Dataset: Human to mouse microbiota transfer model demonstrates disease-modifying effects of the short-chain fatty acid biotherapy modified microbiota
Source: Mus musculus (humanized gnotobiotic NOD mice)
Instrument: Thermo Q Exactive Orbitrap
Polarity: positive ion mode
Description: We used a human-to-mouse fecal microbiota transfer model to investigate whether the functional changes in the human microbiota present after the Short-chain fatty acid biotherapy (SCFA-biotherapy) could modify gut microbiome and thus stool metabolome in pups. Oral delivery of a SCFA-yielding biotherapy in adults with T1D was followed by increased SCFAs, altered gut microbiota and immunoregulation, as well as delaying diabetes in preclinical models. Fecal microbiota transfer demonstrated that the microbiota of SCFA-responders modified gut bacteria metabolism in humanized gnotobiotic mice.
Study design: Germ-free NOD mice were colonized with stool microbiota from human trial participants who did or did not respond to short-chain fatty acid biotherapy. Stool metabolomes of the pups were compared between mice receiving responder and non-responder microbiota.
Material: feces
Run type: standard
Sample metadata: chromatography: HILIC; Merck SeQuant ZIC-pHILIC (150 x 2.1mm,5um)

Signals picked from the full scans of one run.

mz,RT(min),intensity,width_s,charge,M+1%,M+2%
113.0711,3.56,6.6e5,8,-,-,-
415.2120,3.57,9.2e6,28,1,28,5
280.2639,3.57,4.8e6,31,1,22,-
289.2740,3.57,1.1e6,24,1,21,-
434.2448,3.57,9.5e5,26,-,-,-
292.2850,3.57,8.9e5,26,1,22,-
275.2586,3.57,7.9e5,24,-,-,-
219.1749,3.57,7.6e5,68,-,-,-
224.0637,3.61,1.8e6,24,-,-,-
223.0641,3.62,1.0e7,25,-,-,-
278.2483,3.62,2.5e6,30,1,21,-
173.0813,3.64,1.1e6,20,-,-,-
432.2386,3.65,1.8e7,28,1,26,-
263.1493,3.65,1.1e7,19,1,13,-
280.1760,3.65,6.1e6,19,1,14,-
410.1715,3.65,2.8e6,29,1,19,-
308.1345,3.65,2.5e6,18,-,-,-
308.2799,3.65,1.7e6,25,1,22,-
288.2537,3.65,1.4e6,23,-,-,-
159.0655,3.65,1.0e6,16,-,-,-
291.2536,3.65,8.3e5,23,1,23,-
277.1288,3.65,7.2e5,19,-,-,-
264.2537,3.67,5.9e6,22,1,16,-
149.0237,3.67,4.4e6,28,1,9,-
308.2436,3.67,2.5e6,20,1,19,-
225.0605,3.67,1.1e6,20,-,-,-
119.0861,3.67,7.0e5,33,-,-,-
393.1449,3.68,9.1e5,30,-,-,-
258.1012,3.70,6.5e5,17,-,-,-
191.1800,3.72,9.2e6,21,1,16,-
223.0969,3.72,3.1e6,20,1,16,-
121.1014,3.72,8.6e5,23,-,-,-
404.2074,3.72,8.5e5,26,1,25,-
95.0856,3.72,6.6e5,23,-,-,-
247.2272,3.73,8.3e6,23,1,16,2
291.2170,3.73,2.6e6,20,1,15,-
276.2174,3.73,2.3e6,20,-,-,-
387.1808,3.73,9.0e5,27,1,27,-
236.1134,3.73,8.6e5,16,-,-,-
411.1520,3.73,6.5e5,30,1,32,-
153.1277,3.75,6.2e6,21,1,11,-
135.1171,3.75,4.8e6,21,1,12,-
177.0549,3.75,4.1e6,28,1,12,-
109.1013,3.75,1.3e6,21,-,-,-
256.2273,3.75,7.2e5,23,-,-,-
375.1343,3.75,6.4e5,26,-,-,-
249.2061,3.75,6.4e5,17,-,-,-
209.1905,3.76,1.3e7,20,1,15,-
244.2275,3.76,6.8e6,21,1,14,-
151.1485,3.76,1.4e6,21,-,-,-
255.1594,3.76,9.1e5,15,-,-,-
208.2065,3.76,6.7e5,18,1,19,-
149.1328,3.76,6.5e5,21,-,-,-
272.1859,3.78,1.2e6,16,1,17,-
233.1752,3.79,2.0e6,18,-,-,-
250.2015,3.81,6.6e5,19,-,-,-
200.2014,3.82,1.4e6,22,-,-,-
239.1280,3.82,8.6e5,49,-,-,-
243.1834,3.82,6.2e5,22,2,34,-
427.1505,3.85,9.8e5,24,-,-,-
151.1120,3.85,6.3e5,28,-,-,-
158.1543,3.87,3.6e6,20,1,12,-
193.1591,3.87,7.5e5,23,-,-,-
240.1961,3.87,6.5e5,20,-,-,-
369.1335,3.89,7.1e7,38,1,24,4
211.1699,3.89,9.7e5,22,-,-,-
175.0969,3.89,7.0e5,18,-,-,-
316.2122,3.90,8.1e6,22,1,19,2
351.1078,3.90,4.6e6,15,-,-,-
228.1962,3.92,1.9e7,24,1,15,-
204.1025,3.92,3.1e6,20,-,-,-
309.2276,3.92,7.9e5,18,-,-,-
391.1150,3.93,6.7e6,42,-,-,-
133.0862,3.93,4.7e6,15,-,-,-
269.1000,3.93,2.2e6,37,-,-,-
229.1420,3.93,1.3e6,15,-,-,-
759.2410,3.93,9.4e5,32,-,-,-
101.0959,3.93,7.2e5,8,-,-,-
326.2538,3.93,6.1e5,14,-,-,-
151.0968,3.95,1.3e7,15,1,8,-
145.1226,3.95,3.2e6,14,1,11,-
352.1112,3.95,9.5e5,15,-,-,-
207.1595,3.96,2.0e8,16,1,11,1
224.1861,3.96,9.9e7,15,1,11,1
234.1341,3.96,1.4e6,19,-,-,-
242.1755,3.96,8.9e5,20,-,-,-
197.0815,3.96,6.6e5,18,-,-,-
142.1229,3.96,6.3e5,15,-,-,-
351.2508,3.96,6.1e5,7,-,-,-
331.2544,3.96,6.0e5,23,-,-,-
172.1700,3.98,2.9e6,21,-,-,-
89.0596,3.98,2.3e6,11,-,-,-
174.1129,3.98,9.4e5,13,-,-,-
130.0865,3.98,8.6e5,13,-,-,-
214.1807,3.99,1.9e6,23,-,-,-
207.1758,3.99,1.2e6,10,-,-,-
183.1173,3.99,6.5e5,18,-,-,-
217.1076,4.01,2.7e6,19,1,16,-
207.1800,4.01,1.3e6,17,-,-,-
224.2092,4.01,6.6e5,15,-,-,-
190.1011,4.01,6.4e5,21,-,-,-
250.1440,4.03,6.8e5,20,-,-,-
130.0654,4.04,7.1e7,20,1,9,-
200.1651,4.04,2.9e6,22,1,11,-
407.0896,4.04,2.0e6,54,-,-,-
163.1333,4.04,1.8e6,15,1,18,-
392.1185,4.04,1.6e6,42,1,18,-
222.0767,4.04,9.6e5,20,-,-,-
251.1858,4.06,4.5e6,16,1,14,-
302.1603,4.06,1.0e6,17,-,-,-
190.0867,4.07,1.1e8,20,1,12,1
207.1137,4.09,6.5e6,17,1,12,-
290.1754,4.09,1.2e6,22,-,-,-
166.0865,4.10,1.7e6,21,-,-,-
190.1049,4.10,9.8e5,19,-,-,-
314.2177,4.13,1.3e6,15,-,-,-
198.1131,4.13,1.1e6,21,-,-,-
186.1494,4.15,1.4e6,24,-,-,-
205.0694,4.18,6.0e5,19,-,-,-
171.1496,4.20,8.5e5,29,-,-,-
159.0656,4.21,5.4e6,13,1,9,-
198.1858,4.21,1.1e6,38,-,-,-
146.0603,4.23,1.1e6,22,1,14,-
237.1701,4.23,1.0e6,17,-,-,-
169.1226,4.23,7.4e5,43,-,-,-
244.1911,4.24,1.2e7,14,1,15,2
206.0818,4.24,4.6e6,21,1,15,-
216.1963,4.24,3.7e6,20,1,14,-
258.0798,4.24,1.2e6,75,1,18,-
270.1917,4.24,9.7e5,13,-,-,-
266.1730,4.24,8.2e5,14,-,-,-
226.1806,4.26,6.1e6,14,-,-,-
204.0661,4.26,4.2e6,23,-,-,-
144.0447,4.26,1.6e6,21,1,14,-
123.1170,4.26,7.1e5,24,-,-,-
159.1174,4.26,6.0e5,14,-,-,-
327.1343,4.28,9.6e5,22,-,-,-
183.1021,4.28,7.4e5,27,-,-,-
362.1812,4.28,6.4e5,23,-,-,-
172.1336,4.29,2.7e6,29,1,11,-
166.1442,4.29,9.2e5,14,-,-,-
149.1176,4.31,4.1e6,15,-,-,-
470.1276,4.31,8.9e5,19,-,-,-
209.1388,4.35,8.8e5,15,-,-,-
304.1184,4.35,8.2e5,21,1,20,-
202.1808,4.35,6.5e5,17,-,-,-
224.0921,4.37,1.1e6,18,-,-,-
194.1181,4.39,6.1e5,40,-,-,-
182.0817,4.40,2.7e6,19,-,-,-
102.0915,4.40,6.4e5,54,-,-,-
343.2949,4.42,7.1e5,25,1,32,-
388.2543,4.43,1.4e6,18,1,20,-
282.0469,4.43,1.1e6,14,1,12,10
146.0815,4.45,7.9e5,24,-,-,-
193.1439,4.47,2.1e6,18,1,10,-
210.1705,4.48,7.6e5,15,-,-,-
212.1650,4.51,1.1e6,20,1,16,-
344.2282,4.55,4.8e6,17,1,17,3
188.0712,4.55,2.6e6,35,-,-,-
230.1755,4.55,1.1e6,14,1,16,-
219.0634,4.55,9.5e5,20,1,11,-
135.1018,4.55,7.1e5,20,-,-,-
197.0815,4.55,6.2e5,18,1,16,-
167.0343,4.58,2.5e6,15,1,11,-
327.2018,4.58,7.5e5,16,1,21,-
173.1177,4.58,7.5e5,21,-,-,-
168.0660,4.59,1.9e6,18,1,10,-
155.1070,4.59,1.1e6,33,-,-,-
210.0766,4.72,2.6e6,32,1,11,-
300.2020,4.74,1.8e7,16,1,14,2
121.0286,4.74,1.2e6,33,-,-,-
283.1756,4.75,5.9e6,16,1,14,-
184.0609,4.91,1.6e6,19,1,10,-
208.1184,4.93,1.1e6,11,-,-,-
289.0856,4.95,1.2e7,11,1,12,4
191.0919,4.95,6.0e6,11,1,9,-
311.0676,4.96,1.3e6,11,1,14,-
213.0739,4.96,1.2e6,10,1,10,-
216.1598,4.98,1.2e6,10,1,12,-
198.1494,4.98,1.1e6,10,1,14,-
244.0584,5.02,1.7e6,32,-,-,-
222.0766,5.06,4.2e6,32,1,14,-
302.1964,5.06,2.1e6,8,1,18,-
239.1493,5.07,2.7e7,13,1,11,3
256.1758,5.07,1.9e7,13,1,11,2
141.0912,5.07,1.3e6,7,-,-,-
143.1069,5.07,1.3e6,9,1,7,-
167.1071,5.07,1.0e6,14,-,-,-
187.0970,5.07,8.3e5,7,-,-,-
121.0859,5.07,6.8e5,9,-,-,-
140.0821,5.09,2.6e6,5,-,-,-
112.0871,5.09,2.5e6,4,-,-,-
101.0719,5.09,2.1e6,6,-,-,-
169.0864,5.09,1.9e6,7,1,12,-
100.0878,5.09,1.6e6,8,-,-,-
151.0971,5.09,1.6e6,6,-,-,-
320.1130,5.09,1.4e6,19,1,19,-
113.0711,5.09,1.3e6,4,-,-,-
122.0718,5.09,1.1e6,7,-,-,-
140.1072,5.09,9.9e5,8,-,-,-
177.1126,5.09,8.9e5,11,-,-,-
145.0974,5.09,8.2e5,6,-,-,-
195.0879,5.09,7.8e5,7,-,-,-
100.0622,5.09,7.6e5,3,-,-,-
204.1235,5.09,7.3e5,7,-,-,-
190.1083,5.09,7.3e5,4,-,-,-
184.1338,5.09,6.7e5,5,-,-,-
185.1177,5.09,6.7e5,9,-,-,-
372.2497,5.09,6.6e5,7,-,-,-
159.1019,5.09,6.4e5,7,-,-,-
114.0664,5.09,6.4e5,6,-,-,-
599.4022,5.10,3.3e6,6,1,35,6
217.1068,5.10,1.2e6,11,-,-,-
133.0861,5.10,1.0e6,11,-,-,-
160.1335,5.10,9.3e5,6,-,-,-
166.0864,5.10,9.0e5,13,-,-,-
238.1654,5.10,8.7e5,10,-,-,-
89.0595,5.10,6.6e5,7,-,-,-
195.1232,5.12,5.0e7,13,1,9,1
212.1497,5.12,6.8e6,12,1,8,2
146.0603,5.12,8.5e5,21,-,-,-
174.1128,5.12,6.2e5,10,-,-,-
100.0758,5.13,2.1e8,18,1,6,-
199.1447,5.13,1.3e6,13,1,12,-
100.0825,5.17,1.8e6,13,-,-,-
152.1284,5.17,6.4e5,18,-,-,-
100.0704,5.20,1.4e6,9,-,-,-
100.0634,5.26,1.5e6,9,1,7,-
374.2370,5.28,8.5e5,52,-,-,-
114.0915,5.29,1.9e6,26,1,8,-
282.1212,5.42,7.4e5,27,1,15,-
172.0972,5.43,4.7e6,39,1,10,-
204.0660,5.45,5.8e6,25,1,12,1
169.0499,5.47,9.5e6,22,1,8,1
219.1133,5.54,1.6e6,26,1,16,-
150.0553,5.67,5.5e6,23,1,9,-
182.0817,5.69,3.7e6,24,1,11,-
596.2068,5.72,8.2e5,57,-,-,-
196.0973,5.76,1.7e6,27,-,-,-
118.0653,5.81,7.6e5,90,-,-,-
164.0688,5.84,2.3e6,7,-,-,-
86.0601,5.89,2.0e6,5,-,-,-
181.0722,5.89,8.8e5,25,-,-,-
151.0968,5.90,7.4e6,26,-,-,-
168.1233,5.90,3.4e6,24,1,10,-
213.0992,5.92,2.0e6,39,-,-,-
193.0950,5.95,6.1e5,37,-,-,-
162.0779,5.98,8.1e5,35,-,-,-
152.1000,5.98,6.4e5,27,-,-,-
115.0503,6.00,4.1e6,30,1,8,-
242.0157,6.00,1.1e6,19,-,-,-
121.0650,6.01,3.2e7,130,1,9,-
86.0601,6.01,7.0e6,8,-,-,-
212.0956,6.03,2.6e7,40,-,-,-
164.1161,6.03,7.0e6,7,-,-,-
164.0359,6.03,2.2e6,11,-,-,-
214.0913,6.05,1.3e6,38,-,-,-
149.0699,6.05,1.1e6,33,-,-,-
273.0575,6.05,6.5e5,24,-,-,-
164.0934,6.06,9.3e8,42,1,8,-
165.0903,6.06,1.5e7,43,-,-,-
120.0429,6.06,1.3e6,31,-,-,-
234.0774,6.08,5.1e6,34,-,-,-
164.1049,6.09,5.0e6,36,-,-,-
164.0628,6.09,1.2e6,24,-,-,-
86.0601,6.11,1.0e7,6,-,-,-
159.0142,6.11,1.3e6,22,-,-,-
121.0508,6.11,1.0e6,24,-,-,-
164.1206,6.15,2.9e6,7,-,-,-
166.1001,6.17,2.3e6,36,-,-,-
390.2614,6.17,8.7e5,38,-,-,-
138.0916,6.19,1.4e7,129,-,-,-
166.0936,6.22,1.3e6,32,-,-,-
164.1156,6.25,6.5e6,10,1,8,-
164.0683,6.28,7.0e6,7,1,6,-
164.1124,6.28,5.4e6,15,1,10,-
164.1216,6.28,3.2e6,9,-,-,-
139.0949,6.31,1.3e6,104,-,-,-
164.1529,6.31,8.8e5,4,-,-,-
164.1259,6.31,6.8e5,24,-,-,-
86.0601,6.33,1.9e7,23,1,6,-
87.0635,6.39,9.6e5,11,-,-,-
239.1395,6.42,1.5e6,151,-,-,-
471.3748,6.42,1.3e6,137,-,-,-
164.1470,6.50,1.4e6,9,-,-,-
164.0628,6.50,9.8e5,13,-,-,-
164.1205,6.55,2.6e6,5,-,-,-
217.1076,6.55,6.8e5,135,-,-,-
164.0695,6.56,4.3e6,5,1,9,-
164.1125,6.56,3.1e6,6,-,-,-
696.5387,6.59,1.3e6,55,-,-,-
681.5181,6.59,1.2e6,78,1,20,-
206.1393,6.59,6.5e5,13,-,-,-
470.3709,6.61,4.2e6,422,-,-,-
453.8457,6.61,8.6e5,174,-,-,-
227.1759,6.63,1.5e7,897,1,13,-
341.7644,6.63,9.9e5,901,-,-,-
242.0156,6.64,1.3e6,8,-,-,-
596.2067,6.66,1.1e6,16,1,44,-
210.1130,6.67,4.6e6,19,1,16,-
178.0866,6.67,2.1e6,27,-,-,-
167.0707,6.67,1.8e6,8,-,-,-
134.0814,6.69,1.6e6,10,-,-,-
157.0355,6.74,5.2e7,9,1,4,9
120.0480,6.74,2.6e6,12,-,-,-
101.0033,6.74,1.2e6,7,-,-,-
212.9932,6.74,8.1e5,9,-,-,-
96.0478,6.74,6.2e5,8,-,-,-
123.0393,6.75,4.4e6,14,-,-,-
123.0680,6.75,3.2e6,4,-,-,-
123.0737,6.75,1.7e6,17,-,-,-
135.1018,6.77,1.7e6,9,-,-,-
455.3502,6.78,1.1e6,378,-,-,-
101.0033,6.78,1.0e6,5,-,-,-
123.0555,6.83,6.7e8,11,1,6,-
124.0526,6.85,4.0e6,11,1,6,-
119.0607,6.85,7.3e5,10,-,-,-
144.9825,6.86,3.4e6,449,-,-,-
123.0168,6.86,1.0e6,4,-,-,-
123.0777,6.86,7.4e5,6,-,-,-
277.2298,6.88,6.4e5,13,-,-,-
123.0461,6.89,4.3e6,11,1,5,-
123.0628,6.89,4.1e6,11,-,-,-
304.3004,6.92,1.1e6,51,-,-,-
124.0970,6.97,2.4e6,10,-,-,-
188.1287,6.97,8.2e5,17,-,-,-
107.0704,6.99,1.5e6,12,-,-,-
170.1179,7.00,9.8e5,15,-,-,-
164.0935,7.04,4.4e7,4,1,7,-
167.0932,7.04,1.5e6,14,-,-,-
166.0503,7.04,8.5e5,17,-,-,-
165.0905,7.04,7.9e5,4,-,-,-
146.9807,7.20,1.5e6,371,-,-,-
327.0980,7.20,6.7e5,18,1,23,-
564.1139,7.28,2.3e6,22,1,29,-
562.1150,7.31,1.3e6,21,1,32,-
140.0821,7.34,1.4e6,8,-,-,-
154.0978,7.34,6.3e5,8,-,-,-
117.0661,7.34,6.1e5,7,-,-,-
303.1343,7.42,7.9e5,30,1,22,-
303.0503,7.47,3.6e6,32,-,-,-
304.0537,7.54,6.7e5,29,1,16,-
180.0660,7.58,3.5e6,14,1,10,-
301.0349,7.58,8.5e5,31,-,-,-
599.4027,7.58,7.7e5,202,1,35,-
139.0505,7.64,7.0e5,19,-,-,-
274.9107,7.64,7.0e5,88,-,-,-
222.0991,7.72,1.8e6,19,-,-,-
210.0437,7.73,9.9e5,15,1,7,-
178.0173,7.75,1.2e6,15,1,7,6
150.0553,7.78,9.6e6,15,1,9,-
202.1808,7.78,2.1e6,24,-,-,-
134.0815,7.81,4.5e6,14,-,-,-
124.0396,7.83,2.4e6,15,1,8,-
116.0708,7.84,8.6e5,14,1,7,-
106.0865,7.84,6.0e5,15,-,-,-
168.0661,8.00,2.1e6,16,-,-,-
103.0504,8.08,7.7e5,13,-,-,-
232.1549,8.10,9.3e5,13,1,16,-
194.0819,8.11,1.7e6,18,1,13,-
164.0381,8.16,1.4e6,16,1,6,-
211.0209,8.18,1.1e6,15,-,-,-
152.0709,8.18,9.2e5,472,-,-,-
193.0954,8.21,6.3e5,23,-,-,-
167.0569,8.22,9.2e6,13,1,5,-
303.0572,8.24,1.3e6,15,-,-,-
155.0707,8.24,1.1e6,15,1,9,-
281.0749,8.24,1.1e6,12,1,12,-
116.0709,8.24,7.7e5,15,-,-,-
199.0608,8.25,1.3e7,15,1,10,1
259.0930,8.25,3.5e6,14,1,13,-
127.0505,8.25,2.9e6,14,1,8,-
198.0530,8.27,6.0e5,17,-,-,-
164.0936,8.32,5.0e6,4,1,8,-
112.0872,8.32,1.5e6,4,-,-,-
117.0661,8.32,8.0e5,6,-,-,-
204.0663,8.38,7.8e5,15,1,15,-
181.0613,8.47,7.3e7,13,1,9,1
135.0556,8.47,1.5e6,13,1,7,-
195.1135,8.52,1.3e6,17,1,12,-
281.9942,8.61,6.5e5,14,-,-,-
176.0299,8.63,2.0e6,14,-,-,-
132.0658,8.65,8.8e7,14,1,5,1
114.0552,8.65,3.2e6,14,-,-,-
216.0225,8.65,8.2e5,14,-,-,-
134.0273,8.66,1.7e7,15,1,4,5
154.0478,8.66,4.2e6,14,1,6,-
267.0779,8.77,1.1e7,14,1,12,5
511.1667,8.77,6.5e5,9,1,29,-
311.0418,8.77,6.1e5,16,1,19,-
245.0958,8.79,7.7e7,13,1,10,4
227.0854,8.79,1.0e7,15,1,12,-
478.1661,8.79,1.5e6,11,1,20,15
289.0599,8.79,1.0e6,14,-,-,-
283.0519,8.80,1.8e6,15,1,14,-
224.0785,8.90,6.1e5,17,-,-,-
131.1627,8.91,1.3e6,39,-,-,-
130.1594,9.01,1.4e7,40,-,-,-
195.0900,9.07,7.6e5,43,-,-,-
150.1129,9.09,3.8e6,15,-,-,-
